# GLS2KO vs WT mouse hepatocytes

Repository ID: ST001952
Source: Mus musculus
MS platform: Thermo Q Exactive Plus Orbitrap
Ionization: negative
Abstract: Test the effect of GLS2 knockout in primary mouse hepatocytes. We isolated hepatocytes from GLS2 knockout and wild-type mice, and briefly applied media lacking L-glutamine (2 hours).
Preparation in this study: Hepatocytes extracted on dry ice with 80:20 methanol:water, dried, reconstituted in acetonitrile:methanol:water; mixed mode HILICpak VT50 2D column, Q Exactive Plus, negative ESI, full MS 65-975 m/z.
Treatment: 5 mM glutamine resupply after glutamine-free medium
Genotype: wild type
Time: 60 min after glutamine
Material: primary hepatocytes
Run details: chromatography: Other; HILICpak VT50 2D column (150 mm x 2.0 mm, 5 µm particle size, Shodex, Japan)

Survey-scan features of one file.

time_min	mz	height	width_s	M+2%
44.52	172.9580	4.9e4	18	-
44.54	72.9932	4.7e4	200	-
44.55	91.0037	1.3e5	319	-
44.65	126.7587	5.5e4	12	-
44.69	127.0510	6.6e4	7	-
44.79	172.9581	4.6e4	10	-
44.94	172.9580	5.0e4	12	-
45.18	172.9580	4.7e4	7	-
45.27	172.9580	4.8e4	14	-
45.49	172.9580	4.7e4	4	-
45.80	126.7588	5.3e4	12	-
45.99	89.0245	3.3e5	243	-
46.02	172.9580	5.1e4	23	-
46.15	242.9436	1.0e5	444	-
46.22	126.7587	6.8e4	5	-
46.22	127.0511	4.6e4	8	-
46.39	172.9580	5.0e4	22	-
46.69	127.0509	4.4e4	7	-
46.73	172.9580	4.9e4	18	-
46.73	146.9612	4.5e4	400	-
46.77	72.9932	4.3e4	35	-
46.97	127.0510	5.7e4	6	-
46.99	126.7587	4.9e4	4	-
47.07	172.9580	5.3e4	8	-
47.35	172.9580	4.3e4	16	-
47.63	126.7586	6.1e4	4	-
47.63	127.0509	5.6e4	5	-
47.76	172.9579	5.0e4	5	-
47.83	172.9580	4.9e4	9	-
47.88	126.7587	4.9e4	12	-
47.96	196.9106	6.7e4	624	-
47.97	142.9962	2.0e5	71	-
47.97	91.0037	1.2e5	30	-
47.99	127.0510	4.8e4	5	-
48.10	146.9612	4.5e4	44	-
48.18	172.9580	6.3e4	15	-
48.25	211.8828	5.2e4	217	-
48.29	172.9580	1.7e5	8	-
48.30	208.9348	1.0e5	4	-
48.30	134.9756	5.8e4	11	-
48.32	132.8679	4.9e4	7	-
48.32	300.8706	4.9e4	5	-
48.34	224.8037	2.0e5	9	-
48.34	226.8015	1.2e5	8	-
48.36	318.7378	2.9e5	15	-
48.39	309.1711	2.2e5	8	-
48.39	242.1763	2.1e5	9	-
48.39	250.1449	1.2e5	10	-
48.39	339.2335	8.4e4	7	-
48.39	160.8422	7.0e4	9	-
48.39	162.8392	6.9e4	10	-
48.39	170.0436	6.7e4	21	-
48.39	209.1549	5.6e4	8	-
48.40	208.1093	6.0e4	8	-
48.40	227.0927	5.6e4	9	-
48.42	117.0194	2.9e5	28	-
48.42	127.0510	2.7e5	5	-
48.42	72.9932	1.1e5	12	-
48.42	147.0664	1.0e5	15	-
48.42	87.0088	6.3e4	12	-
48.43	253.1446	1.5e5	10	-
48.43	233.1548	1.2e5	14	-
48.43	127.0763	7.3e4	11	-
48.45	191.0199	1.7e5	8	-
48.45	265.1081	1.6e5	7	-
48.45	239.1290	9.1e4	11	-
48.45	371.1442	4.9e4	14	-
48.45	164.1082	4.9e4	9	-
48.45	211.0978	4.7e4	9	-
48.45	247.0612	4.6e4	5	-
48.46	251.0926	3.1e5	6	-
48.46	207.1028	1.8e5	7	-
48.46	116.0354	1.1e5	21	-
48.46	187.0977	1.0e5	10	-
48.46	172.9106	8.2e4	28	-
48.46	145.0507	7.9e4	16	-
48.46	255.0875	7.6e4	8	-
48.46	173.0820	7.5e4	11	-
48.46	228.9942	7.4e4	11	-
48.46	165.0194	6.9e4	11	-
48.46	267.0874	6.0e4	12	-
48.46	127.6025	5.1e4	7	-
48.46	126.2140	5.0e4	8	-
48.46	103.0401	4.6e4	24	-
48.46	225.1497	4.6e4	13	-
48.46	68.9958	4.4e4	6	-
48.46	131.0350	4.4e4	16	-
48.48	115.0038	1.0e5	11	-
48.48	129.0193	6.4e4	30	-
48.48	173.1183	4.9e4	11	-
48.49	126.7588	3.1e5	15	-
48.49	102.0197	6.6e4	15	-
48.49	71.0139	4.4e4	23	-
48.51	127.0512	3.0e5	4	-
48.51	197.8081	2.6e5	14	-
48.51	195.8110	2.1e5	14	-
48.51	199.8051	1.1e5	14	-
48.51	68.9958	5.3e4	5	-
48.53	194.8925	1.6e5	14	-
48.54	289.7437	1.2e5	9	-
48.54	287.7466	1.0e5	11	-
48.56	323.9718	1.7e5	15	-
48.56	126.9517	4.5e4	4	-
48.59	184.8637	8.9e4	12	-
48.59	144.9234	6.1e4	14	-
48.60	127.0148	1.4e5	137	-
48.60	128.9595	7.1e4	34	-
48.60	379.6828	6.8e4	13	-
48.60	269.1395	6.6e4	15	-
48.60	471.6183	5.6e4	12	-
48.60	115.9208	5.1e4	20	-
48.62	211.8827	1.3e5	20	-
48.62	126.8847	7.1e4	6	-
48.62	473.8663	7.1e4	10	-
48.62	436.6494	5.0e4	14	-
48.62	426.6942	4.9e4	17	-
48.63	209.0820	6.5e4	5	-
48.63	126.9247	5.6e4	4	-
48.63	156.0667	5.3e4	35	-
48.64	223.0977	1.1e5	7	-
48.64	292.7733	1.0e5	25	-
48.64	102.0197	7.4e4	21	-
48.69	115.0037	1.2e5	47	-
48.69	134.0491	5.9e4	30	-
48.69	126.9251	5.8e4	10	-
48.69	98.8483	4.9e4	5	-
48.69	126.9515	4.9e4	10	-
48.71	128.0353	2.6e5	35	-
48.71	214.0510	5.3e4	4	-
48.75	126.9251	7.3e4	8	-
48.76	99.0497	8.3e4	3	-
48.76	72.9931	7.3e4	12	-
48.76	98.8482	7.0e4	3	-
48.76	68.9958	6.2e4	14	-
48.78	126.8581	5.7e4	14	-
48.79	116.0354	9.7e4	9	-
48.79	100.9337	8.4e4	12	-
48.81	127.0516	2.6e5	3	-
48.81	126.7595	2.4e5	3	-
48.81	126.9245	8.2e4	4	-
48.82	426.9686	1.1e5	4	-
48.82	126.8848	9.2e4	7	-
48.82	126.8587	4.7e4	15	-
48.84	91.0037	2.4e5	79	-
48.84	250.8404	1.3e5	28	-
48.84	98.8488	8.5e4	6	-
48.85	226.8304	2.0e5	40	-
48.85	127.0513	1.7e5	5	-
48.86	126.7588	3.3e5	6	-
48.86	87.0088	4.7e4	35	-
48.88	68.9958	7.2e4	10	-
48.88	126.9517	6.0e4	9	-
48.89	429.9024	1.9e5	22	-
48.89	413.9437	5.1e4	16	-
48.89	129.0193	4.4e4	32	-
48.91	344.9803	6.5e4	12	-
48.94	289.7436	6.5e4	13	-
48.95	370.9128	9.3e4	26	-
48.98	99.0499	1.1e5	4	-
48.98	116.0354	7.7e4	81	-
48.98	126.2133	6.3e4	5	-
48.98	379.6827	6.2e4	14	-
48.98	293.1796	4.8e4	4	-
49.00	98.8484	1.0e5	10	-
49.00	127.6017	6.4e4	12	-
49.01	299.8754	9.1e4	26	-
49.03	68.9958	1.1e5	11	-
49.04	339.2004	2.6e5	7	4
49.04	244.9854	1.7e5	4	-
49.04	242.9898	1.5e5	8	-
49.06	265.1478	1.7e5	4	-
49.06	180.9895	5.1e4	5	-
49.06	303.2001	4.9e4	4	-
49.10	126.8581	5.5e4	6	-
49.12	69.0095	7.8e4	20	-
49.12	126.9246	5.6e4	4	-
49.13	212.9793	1.6e5	6	-
49.13	313.8911	7.9e4	24	-
49.15	127.0509	3.3e5	10	-
49.15	369.9540	8.6e4	25	-
49.15	526.1855	5.8e4	8	-
49.15	512.1702	5.3e4	7	-
49.15	82.9542	4.4e4	11	-
49.16	126.8847	6.3e4	11	-
49.16	127.6020	5.8e4	4	-
49.16	82.9542	4.5e4	7	-
49.17	98.8484	2.2e5	10	-
49.17	126.9252	7.6e4	9	-
49.17	349.9543	5.5e4	6	-
49.17	98.9630	5.0e4	9	-
49.19	118.0047	1.8e5	5	-
49.19	89.0245	1.5e5	28	-
49.19	68.9958	1.1e5	11	-
49.19	194.9887	6.9e4	7	-
49.19	149.9945	6.8e4	6	-
49.19	98.9350	4.5e4	9	-
49.23	99.0495	2.8e5	8	-
49.23	126.7597	1.2e5	7	-
49.23	101.0495	9.3e4	8	-
49.23	126.8853	5.9e4	9	-
